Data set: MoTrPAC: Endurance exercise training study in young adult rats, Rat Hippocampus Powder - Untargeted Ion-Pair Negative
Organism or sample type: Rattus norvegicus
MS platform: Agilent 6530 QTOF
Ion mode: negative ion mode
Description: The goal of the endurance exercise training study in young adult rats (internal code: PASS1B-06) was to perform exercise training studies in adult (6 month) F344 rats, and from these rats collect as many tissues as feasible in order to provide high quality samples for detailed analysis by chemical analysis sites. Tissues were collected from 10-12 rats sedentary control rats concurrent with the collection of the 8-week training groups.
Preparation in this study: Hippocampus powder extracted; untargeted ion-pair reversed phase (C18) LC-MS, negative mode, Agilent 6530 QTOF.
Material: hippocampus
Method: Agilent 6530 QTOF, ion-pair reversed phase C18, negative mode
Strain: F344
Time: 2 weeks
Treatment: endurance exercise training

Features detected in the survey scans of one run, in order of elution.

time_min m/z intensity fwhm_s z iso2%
2.43 701.096 1.7e3 9 - -
2.43 778.280 1.4e3 6 - -
2.43 696.128 1.4e3 9 - -
2.43 200.056 1.4e3 9 - -
2.43 493.109 1.3e3 6 - -
2.43 605.060 1.1e3 11 - -
2.45 576.110 3.0e3 13 - -
2.45 401.051 2.8e3 13 - -
2.45 494.108 2.2e3 13 - -
2.45 516.991 1.7e3 9 - -
2.45 416.017 1.7e3 10 - -
2.45 610.053 1.7e3 12 - -
2.45 500.125 1.4e3 12 - -
2.45 388.054 1.4e3 19 - -
2.45 514.074 1.2e3 10 - -
2.45 574.096 1.1e3 12 - -
2.45 594.082 1.1e3 12 - -
2.46 554.128 3.6e3 12 - -
2.46 509.113 3.3e3 12 - -
2.46 512.080 3.0e3 11 - -
2.46 423.034 2.9e3 15 - -
2.46 588.064 1.8e3 14 - -
2.46 134.048 1.7e3 13 - -
2.46 591.116 1.6e3 11 - -
2.46 407.068 1.5e3 16 - -
2.46 630.035 1.3e3 7 - -
2.46 548.033 1.2e3 4 - -
2.46 1079.942 1.2e3 34 - -
2.46 612.048 1.1e3 13 - -
2.46 565.032 1.1e3 9 - -
2.46 459.121 1.0e3 6 - -
2.46 676.136 1.0e3 12 - -
2.48 325.066 4.4e3 13 - -
2.48 441.007 2.4e3 17 - -
2.48 347.048 1.4e3 10 - -
2.48 710.045 1.3e3 12 - -
2.48 443.004 1.2e3 12 - -
2.48 652.093 1.2e3 12 - -
2.48 382.981 1.1e3 9 - -
2.48 581.017 1.1e3 7 - -
2.48 658.115 1.0e3 7 - -
2.50 99.926 2.3e3 20 - -
2.50 523.008 2.2e3 15 - -
2.50 483.054 1.4e3 17 - -
2.50 360.006 1.3e3 12 - -
2.50 587.038 1.2e3 9 - -
2.50 545.047 1.2e3 10 - -
2.51 505.036 2.7e3 11 1 -
2.51 429.051 1.7e3 15 - -
2.51 545.008 1.4e3 15 - -
2.51 451.985 1.3e3 7 - -
2.51 1051.949 1.2e3 13 - -
2.51 728.016 1.2e3 6 - -
2.53 540.965 1.1e3 12 - -
2.55 217.003 3.3e3 14 - -
2.55 299.005 1.8e3 14 - -
2.55 620.989 1.5e3 12 - -
2.55 456.998 1.3e3 6 - -
2.56 816.929 1.2e3 10 - -
2.56 554.968 1.1e3 15 - -
2.58 474.967 2.0e3 16 - -
2.58 558.966 1.6e3 14 - -
2.58 580.985 1.5e3 18 - -
2.58 640.966 1.1e3 13 - -
2.58 814.931 1.1e3 15 - -
2.60 480.985 2.3e3 17 - -
2.60 538.992 2.2e3 16 - -
2.60 498.982 2.0e3 10 - -
2.60 545.015 1.3e3 16 - -
2.60 562.979 1.3e3 12 - -
2.60 632.954 1.2e3 15 - -
2.60 614.922 1.2e3 13 - -
2.60 636.967 1.1e3 8 - -
2.61 463.011 2.7e3 15 - -
2.61 374.993 1.8e3 15 - -
2.61 381.009 1.8e3 20 - -
2.61 398.982 1.5e3 15 - -
2.61 574.952 1.4e3 8 - -
2.61 234.976 1.4e3 15 - -
2.61 476.965 1.2e3 17 - -
2.61 652.926 1.1e3 5 - -
2.63 656.946 1.6e3 9 - -
2.63 478.983 1.4e3 5 - -
2.63 796.960 1.1e3 13 - -
2.63 732.924 1.1e3 12 - -
2.65 456.994 1.6e3 11 - -
2.65 620.999 1.5e3 10 - -
2.65 562.987 1.3e3 19 - -
2.65 482.982 1.2e3 15 - -
2.65 714.955 1.2e3 15 - -
2.65 714.889 1.0e3 4 - -
2.65 475.971 1.0e3 5 - -
2.66 556.971 2.7e3 19 - -
2.66 392.965 1.3e3 14 - -
2.66 516.955 1.3e3 16 - -
2.66 576.937 1.3e3 11 - -
2.66 658.942 1.2e3 14 - -
2.66 532.919 1.1e3 14 - -
2.70 592.938 1.0e3 18 - -
2.71 598.954 1.2e3 18 - -
